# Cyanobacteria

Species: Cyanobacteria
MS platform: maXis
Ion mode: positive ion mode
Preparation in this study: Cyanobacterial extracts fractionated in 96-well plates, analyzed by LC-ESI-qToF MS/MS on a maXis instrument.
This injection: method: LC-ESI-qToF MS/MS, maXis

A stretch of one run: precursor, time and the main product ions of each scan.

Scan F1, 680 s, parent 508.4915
mass=201.1204;height=28
mass=256.2652;height=100
mass=256.3104;height=34
mass=284.2940;height=29
mass=285.2945;height=28
mass=441.2981;height=38
mass=467.3221;height=36
mass=469.3322;height=53
mass=471.0995;height=34
mass=506.5633;height=35

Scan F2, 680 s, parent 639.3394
mass=158.9623;height=71
mass=165.0660;height=51
mass=226.9538;height=88
mass=257.1339;height=51
mass=271.1512;height=57
mass=283.2626;height=100
mass=339.3545;height=51
mass=550.6193;height=52
mass=578.3585;height=53
mass=591.3676;height=55

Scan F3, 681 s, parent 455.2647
mass=253.8897;height=7
mass=412.3073;height=8
mass=413.2634;height=13
mass=414.2676;height=8
mass=419.2406;height=6
mass=420.2616;height=7
mass=452.5180;height=78
mass=453.2248;height=9
mass=453.2953;height=13
mass=453.5225;height=100

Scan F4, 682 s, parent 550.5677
mass=213.0562;height=24
mass=214.1178;height=27
mass=256.2632;height=35
mass=268.3000;height=33
mass=282.3154;height=31
mass=298.3455;height=34
mass=384.1969;height=24
mass=481.2646;height=48
mass=508.5460;height=100
mass=548.5870;height=24

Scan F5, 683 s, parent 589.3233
mass=151.0739;height=9
mass=389.2090;height=100
mass=390.2132;height=30
mass=391.2180;height=8
mass=407.2212;height=8
mass=446.2801;height=6
mass=474.2731;height=26
mass=475.2783;height=18
mass=525.2892;height=6
mass=531.3516;height=6

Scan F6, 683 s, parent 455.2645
mass=165.0276;height=11
mass=184.8835;height=8
mass=200.0971;height=9
mass=371.2473;height=8
mass=413.2660;height=15
mass=419.2418;height=9
mass=452.5163;height=100
mass=453.2711;height=14
mass=453.3578;height=13
mass=453.5224;height=51

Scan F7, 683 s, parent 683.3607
mass=187.1390;height=86
mass=226.9506;height=90
mass=272.2007;height=95
mass=311.9442;height=91
mass=509.3470;height=90
mass=515.8850;height=91
mass=548.8879;height=90
mass=613.3351;height=100
mass=681.4429;height=97
mass=681.5624;height=93

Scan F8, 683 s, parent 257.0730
mass=111.0817;height=88
mass=133.0861;height=95
mass=199.8467;height=61
mass=225.0309;height=100
mass=233.2457;height=68
mass=255.1467;height=89
mass=255.1689;height=65
mass=255.1942;height=84

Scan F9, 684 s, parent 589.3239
mass=151.0728;height=16
mass=167.1032;height=9
mass=389.2069;height=100
mass=390.2115;height=34
mass=391.2135;height=14
mass=407.2184;height=10
mass=447.2396;height=9
mass=455.3177;height=9
mass=474.2711;height=28
mass=475.2769;height=20

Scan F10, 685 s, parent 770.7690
mass=158.9615;height=40
mass=226.9522;height=100
mass=362.9253;height=71
mass=430.9096;height=60
mass=498.9019;height=89
mass=566.8947;height=36
mass=632.5546;height=24
mass=634.8671;height=40
mass=767.5090;height=27
mass=767.5723;height=32

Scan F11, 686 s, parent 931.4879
mass=226.9504;height=77
mass=503.2438;height=100
mass=505.2566;height=50
mass=565.2422;height=54
mass=567.2828;height=48
mass=593.2720;height=53
mass=594.2731;height=54
mass=653.2922;height=46
mass=693.2905;height=49
mass=694.2773;height=50

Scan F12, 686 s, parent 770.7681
mass=158.9668;height=22
mass=226.9507;height=100
mass=362.9251;height=28
mass=430.9196;height=16
mass=498.8966;height=18
mass=702.8669;height=19
mass=766.5454;height=12
mass=767.5739;height=20
mass=768.4929;height=13
mass=768.5792;height=27

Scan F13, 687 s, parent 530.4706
mass=158.9662;height=26
mass=226.9497;height=69
mass=256.9639;height=36
mass=341.3625;height=52
mass=362.9248;height=24
mass=430.9249;height=25
mass=527.2889;height=40
mass=527.4521;height=43
mass=527.5560;height=100
mass=528.5531;height=26

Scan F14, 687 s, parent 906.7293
mass=226.9515;height=100
mass=311.2970;height=19
mass=430.9095;height=18
mass=494.5656;height=25
mass=702.8616;height=14
mass=770.8332;height=13
mass=840.4817;height=16
mass=903.5546;height=28
mass=903.6765;height=37
mass=904.5643;height=45

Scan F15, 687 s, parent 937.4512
mass=226.9518;height=32
mass=265.9604;height=20
mass=430.9135;height=20
mass=494.5669;height=21
mass=503.2422;height=100
mass=504.2455;height=29
mass=607.2447;height=38
mass=693.2893;height=18
mass=695.2966;height=17
mass=935.5494;height=53

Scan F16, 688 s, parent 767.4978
mass=95.0960;height=24
mass=158.9625;height=29
mass=226.9507;height=100
mass=245.1115;height=23
mass=362.9286;height=45
mass=430.9142;height=59
mass=498.8976;height=24
mass=566.8887;height=44
mass=634.8708;height=48
mass=765.5469;height=24

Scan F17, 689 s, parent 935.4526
mass=226.9525;height=26
mass=503.2424;height=100
mass=504.2428;height=31
mass=594.2719;height=22
mass=607.2491;height=26
mass=693.2916;height=28
mass=931.5884;height=32
mass=932.5594;height=50
mass=932.5960;height=31
mass=933.5859;height=23

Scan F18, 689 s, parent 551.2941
mass=122.1000;height=39
mass=221.1393;height=39
mass=254.2834;height=52
mass=282.3132;height=54
mass=464.5159;height=43
mass=481.2583;height=100
mass=482.2602;height=47
mass=508.5417;height=84
mass=509.5457;height=87
mass=548.5627;height=38

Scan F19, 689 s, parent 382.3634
mass=101.0593;height=100
mass=130.1224;height=68
mass=140.1402;height=70
mass=158.1527;height=81
mass=217.0653;height=74
mass=226.9497;height=72
mass=273.0247;height=70
mass=322.3449;height=70
mass=341.1559;height=70
mass=343.1327;height=74

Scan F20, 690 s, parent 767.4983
mass=158.9665;height=32
mass=226.9514;height=100
mass=245.1131;height=23
mass=362.9251;height=43
mass=430.9105;height=40
mass=498.8992;height=39
mass=566.8900;height=24
mass=613.3445;height=19
mass=634.8752;height=32
mass=765.4747;height=21

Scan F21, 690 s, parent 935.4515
mass=226.9524;height=23
mass=503.2432;height=100
mass=504.2483;height=23
mass=565.2413;height=22
mass=607.2551;height=41
mass=693.2953;height=34
mass=694.2896;height=29
mass=931.5833;height=42
mass=932.5695;height=28
mass=932.5964;height=43

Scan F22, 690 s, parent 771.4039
mass=108.0796;height=23
mass=158.9645;height=46
mass=226.9495;height=100
mass=362.9251;height=36
mass=430.9102;height=63
mass=634.8621;height=38
mass=727.4804;height=22
mass=769.4731;height=23
mass=769.5316;height=26
mass=769.5790;height=33

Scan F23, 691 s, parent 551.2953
mass=107.0764;height=36
mass=122.0936;height=50
mass=254.2814;height=47
mass=282.3139;height=48
mass=464.5213;height=49
mass=481.2585;height=42
mass=508.5474;height=100
mass=534.5375;height=39
mass=548.5705;height=85
mass=549.3185;height=43

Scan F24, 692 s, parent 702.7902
mass=158.9643;height=23
mass=226.9497;height=100
mass=362.9231;height=20
mass=430.9146;height=86
mass=498.8960;height=20
mass=566.8782;height=19
mass=569.3172;height=21
mass=698.9848;height=22
mass=699.3765;height=21
mass=699.4868;height=25

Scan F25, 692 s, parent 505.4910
mass=225.1231;height=44
mass=254.2854;height=63
mass=256.2689;height=56
mass=284.2921;height=85
mass=349.2094;height=44
mass=373.2166;height=44
mass=391.3006;height=46
mass=421.2157;height=62
mass=437.2347;height=100
mass=503.2861;height=66

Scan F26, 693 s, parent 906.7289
mass=226.9495;height=100
mass=362.9240;height=28
mass=430.9162;height=32
mass=498.8988;height=17
mass=634.8831;height=22
mass=770.8410;height=22
mass=839.4895;height=17
mass=903.5497;height=33
mass=903.6910;height=29
mass=904.5710;height=33

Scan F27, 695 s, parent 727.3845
mass=150.1272;height=44
mass=226.9489;height=78
mass=265.9878;height=50
mass=325.0522;height=45
mass=330.2794;height=44
mass=354.1244;height=49
mass=413.2522;height=57
mass=685.4312;height=83
mass=686.4367;height=100
mass=725.5225;height=56

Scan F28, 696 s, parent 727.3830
mass=158.9630;height=34
mass=200.9550;height=35
mass=281.2616;height=36
mass=371.1667;height=34
mass=415.2497;height=39
mass=469.9068;height=40
mass=493.7834;height=34
mass=592.8076;height=47
mass=657.4124;height=36
mass=685.4343;height=100

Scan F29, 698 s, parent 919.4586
mass=226.9519;height=86
mass=270.9768;height=93
mass=362.9279;height=98
mass=447.9039;height=81
mass=465.2296;height=70
mass=787.5378;height=66
mass=815.5388;height=98
mass=817.5479;height=78
mass=832.5441;height=100
mass=833.5557;height=61

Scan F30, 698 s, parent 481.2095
mass=205.0854;height=86
mass=273.1738;height=30
mass=289.2480;height=31
mass=290.3186;height=29
mass=421.9318;height=32
mass=441.2986;height=100
mass=442.2942;height=44
mass=443.2982;height=74
mass=478.2574;height=29
mass=479.4594;height=29
